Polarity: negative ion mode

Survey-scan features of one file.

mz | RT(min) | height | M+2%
867.042 | 1.20 | 7.4e1 | -
248.850 | 1.20 | 5.4e1 | -
995.934 | 1.20 | 4.3e1 | -
1321.002 | 1.20 | 3.0e1 | -
948.158 | 1.20 | 3.0e1 | -
624.044 | 1.20 | 2.5e1 | -
497.957 | 1.20 | 1.8e1 | -
1035.871 | 1.20 | 1.8e1 | -
1729.043 | 1.20 | 1.5e1 | -
407.002 | 1.21 | 6.6e1 | -
869.019 | 1.21 | 5.6e1 | -
849.031 | 1.21 | 4.2e1 | -
422.511 | 1.21 | 4.1e1 | -
1323.019 | 1.21 | 4.0e1 | -
898.968 | 1.21 | 4.0e1 | -
422.637 | 1.21 | 2.6e1 | -
962.960 | 1.21 | 2.5e1 | -
666.959 | 1.21 | 2.3e1 | -
869.994 | 1.21 | 2.3e1 | -
540.976 | 1.21 | 1.5e1 | -
1069.996 | 1.21 | 1.1e1 | -
503.970 | 1.22 | 4.0e1 | -
163.060 | 1.22 | 3.7e1 | -
670.871 | 1.22 | 2.8e1 | -
495.954 | 1.22 | 2.6e1 | -
345.913 | 1.22 | 2.5e1 | -
807.044 | 1.22 | 2.5e1 | -
180.016 | 1.22 | 2.2e1 | -
274.988 | 1.22 | 2.1e1 | -
1456.954 | 1.22 | 1.7e1 | -
119.035 | 1.22 | 1.7e1 | -
643.958 | 1.23 | 2.2e1 | -
610.853 | 1.23 | 1.7e1 | -
742.952 | 1.23 | 1.6e1 | -
1068.236 | 1.23 | 1.0e1 | -
1028.212 | 1.23 | 3.4e1 | -
195.032 | 1.23 | 3.1e1 | -
592.019 | 1.23 | 3.1e1 | -
505.977 | 1.23 | 3.0e1 | -
566.042 | 1.23 | 2.9e1 | -
